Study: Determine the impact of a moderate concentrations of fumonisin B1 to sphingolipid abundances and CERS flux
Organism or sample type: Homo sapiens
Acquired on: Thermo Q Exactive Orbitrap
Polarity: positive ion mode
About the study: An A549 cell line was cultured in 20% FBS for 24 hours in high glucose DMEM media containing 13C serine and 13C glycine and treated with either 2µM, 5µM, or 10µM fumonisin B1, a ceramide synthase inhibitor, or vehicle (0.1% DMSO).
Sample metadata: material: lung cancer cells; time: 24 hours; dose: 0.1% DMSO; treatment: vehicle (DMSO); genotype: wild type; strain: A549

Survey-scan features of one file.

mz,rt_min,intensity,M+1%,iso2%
313.180,5.56,1.6e5,-,-
493.354,5.57,1.2e6,54,-
524.164,5.57,1.9e5,22,-
471.341,5.61,1.9e6,50,-
299.222,5.61,3.0e5,19,-
450.331,5.63,3.0e5,-,-
230.248,5.66,3.3e5,15,-
385.295,5.66,1.9e5,-,-
427.315,5.67,1.6e6,50,-
236.222,5.67,1.7e5,-,-
431.298,5.67,1.6e5,-,-
594.161,5.68,2.2e5,29,-
405.301,5.69,8.1e5,45,-
241.178,5.69,3.3e5,13,-
310.202,5.69,2.5e5,-,-
365.278,5.71,7.1e5,18,-
240.232,5.71,2.7e5,12,-
223.112,5.71,1.9e5,-,-
383.288,5.72,3.0e5,37,-
376.233,5.73,4.4e5,17,-
748.543,5.74,9.5e5,-,-
309.206,5.74,7.4e5,18,-
321.240,5.74,5.6e5,16,-
299.258,5.74,4.9e5,19,-
249.183,5.74,3.4e5,13,-
281.248,5.74,3.6e5,18,-
263.237,5.74,1.8e5,16,-
341.305,5.74,1.7e5,23,-
294.207,5.75,3.9e5,15,-
387.272,5.75,3.4e5,16,-
253.216,5.75,1.9e5,-,-
704.517,5.76,1.4e6,31,7
402.286,5.76,1.6e5,-,-
365.290,5.77,2.7e5,21,-
660.491,5.78,1.7e6,33,7
338.290,5.78,1.3e6,17,-
321.264,5.78,7.8e5,-,-
343.246,5.78,2.9e5,16,-
322.202,5.78,1.6e5,-,-
311.127,5.79,2.2e5,-,-
295.264,5.80,1.5e5,-,-
337.075,5.82,1.1e6,4,12
298.082,5.82,4.8e5,-,-
299.062,5.82,3.5e5,-,-
225.043,5.82,2.3e5,-,-
353.049,5.82,2.1e5,-,-
338.074,5.82,1.9e5,-,-
378.249,5.82,1.9e5,-,-
332.120,5.83,1.4e6,5,13
315.093,5.83,8.4e5,6,13
224.064,5.83,5.0e5,-,-
283.121,5.83,3.0e5,-,-
333.119,5.83,2.4e5,-,-
367.285,5.83,2.4e5,21,-
316.093,5.83,1.6e5,-,-
285.290,5.84,1.5e6,19,-
271.170,5.84,6.9e5,20,-
348.238,5.84,1.7e5,-,-
339.217,5.86,5.3e5,16,-
277.238,5.86,5.1e5,-,-
304.300,5.87,7.8e5,20,-
321.150,5.87,7.1e5,17,-
343.132,5.88,3.9e5,14,-
279.196,5.88,2.4e5,19,-
285.185,5.88,1.7e5,-,-
294.264,5.88,4.6e5,17,-
313.238,5.89,2.4e5,18,-
434.322,5.89,1.8e5,50,-
301.285,5.90,1.5e6,19,-
485.389,5.93,7.6e5,-,-
305.175,5.93,2.1e5,-,-
412.309,5.93,1.6e5,46,-
331.189,5.94,6.7e5,17,-
291.196,5.94,6.1e5,20,-
253.144,5.94,4.3e5,14,-
221.118,5.95,4.9e5,13,-
267.232,5.95,1.9e5,17,-
277.180,5.96,5.0e5,15,-
299.162,5.96,3.8e5,20,-
313.274,5.97,3.0e5,-,-
355.285,5.98,7.1e5,22,-
372.311,5.98,5.0e5,19,-
377.267,5.98,2.0e5,21,-
445.314,5.98,1.8e5,-,-
328.216,5.99,2.0e5,-,-
369.300,6.00,3.6e5,26,-
718.532,6.00,2.6e5,39,10
329.154,6.01,1.2e6,24,3
323.222,6.03,1.7e5,23,-
379.306,6.04,2.4e5,-,-
401.288,6.07,3.4e5,-,-
269.248,6.08,1.0e6,18,-
353.309,6.08,3.5e5,-,-
674.506,6.08,2.0e5,36,-
504.321,6.08,1.9e5,22,-
630.480,6.08,1.9e5,33,-
357.262,6.09,4.0e5,14,-
460.295,6.09,3.3e5,20,-
416.268,6.09,2.8e5,20,-
336.311,6.09,1.9e5,-,-
310.236,6.09,1.5e5,-,-
352.306,6.10,1.8e6,-,-
335.279,6.10,8.0e5,-,-
321.240,6.10,2.0e5,-,-
288.254,6.11,5.5e5,15,-
327.175,6.11,2.9e5,25,-
407.197,6.11,2.9e5,-,-
283.263,6.11,2.3e5,18,-
345.185,6.15,2.4e5,27,-
586.453,6.15,2.0e5,33,-
299.258,6.15,5.1e5,17,-
337.274,6.15,2.3e5,23,-
335.165,6.18,1.5e6,18,4
308.280,6.18,8.9e5,15,-
291.253,6.18,7.1e5,-,-
357.147,6.18,5.1e5,-,-
271.227,6.18,2.2e5,18,-
325.274,6.18,1.6e5,-,-
542.427,6.19,2.4e5,30,-
327.253,6.19,1.6e5,23,-
249.185,6.23,3.6e5,14,-
498.401,6.23,3.1e5,24,-
442.353,6.23,2.1e5,25,-
230.248,6.24,1.3e6,14,-
325.159,6.24,4.3e5,25,-
247.227,6.24,3.2e5,16,-
244.227,6.24,2.0e5,12,-
251.143,6.25,2.5e5,-,-
236.113,6.25,2.2e5,-,-
576.411,6.26,1.5e5,30,-
305.211,6.27,1.6e5,23,-
421.233,6.28,2.5e5,29,-
313.144,6.28,2.3e5,21,-
564.320,6.29,7.0e5,25,4
546.309,6.29,5.0e5,28,-
289.154,6.29,4.0e5,-,-
586.302,6.29,2.5e5,29,-
298.347,6.29,1.5e5,25,-
511.281,6.29,3.1e5,23,-
361.222,6.29,3.0e5,16,-
454.374,6.29,2.8e5,21,-
378.249,6.29,1.6e5,21,-
407.197,6.30,4.2e5,23,-
390.170,6.31,6.6e5,24,-
279.159,6.33,1.9e6,17,-
301.141,6.33,3.7e5,17,-
532.385,6.33,1.7e5,-,-
343.133,6.34,2.8e5,23,-
374.290,6.35,2.7e5,20,-
273.185,6.35,2.0e5,18,-
397.238,6.35,1.8e5,24,-
410.348,6.35,2.2e5,-,-
339.290,6.38,1.0e6,21,-
356.316,6.38,3.3e5,22,-
488.359,6.38,2.3e5,24,-
313.159,6.39,6.1e5,25,-
458.293,6.39,5.2e5,21,-
476.304,6.40,1.4e6,22,3
498.286,6.40,3.9e5,23,-
304.290,6.40,1.6e5,21,-
353.152,6.42,8.3e5,26,-
369.126,6.42,1.6e5,25,-
295.148,6.43,6.0e5,26,-
393.309,6.44,4.9e5,21,-
299.201,6.44,3.1e5,19,-
444.333,6.44,3.0e5,22,-
341.269,6.44,2.6e5,21,-
268.264,6.44,2.1e5,19,-
630.480,6.44,2.0e5,39,-
366.322,6.44,1.8e5,18,-
358.295,6.45,1.6e5,20,-
297.083,6.46,1.1e6,7,12
371.102,6.46,4.6e5,-,-
411.094,6.46,2.8e5,25,16
298.082,6.46,1.9e5,-,-
223.064,6.47,6.1e5,5,9
406.139,6.47,3.6e5,23,17
308.280,6.48,4.5e5,15,-
291.253,6.48,3.9e5,15,-
261.185,6.49,5.0e5,17,-
371.163,6.49,4.9e5,-,-
349.181,6.49,1.4e6,18,5
586.453,6.49,2.8e5,32,-
345.185,6.51,1.7e6,26,3
400.306,6.51,2.8e5,25,-
367.167,6.51,1.6e5,22,-
341.305,6.53,6.6e5,21,-
323.295,6.53,4.6e5,21,-
401.269,6.53,2.3e5,26,-
363.287,6.54,4.8e5,22,-
468.309,6.54,4.1e5,19,-
315.196,6.54,2.4e5,20,-
332.331,6.55,7.3e5,24,-
542.427,6.55,4.2e5,24,-
355.321,6.55,2.3e5,-,-
247.227,6.56,1.1e6,15,-
264.254,6.56,2.9e5,13,-
269.209,6.56,2.8e5,12,-
500.278,6.59,5.1e5,25,9
356.280,6.59,3.2e5,22,-
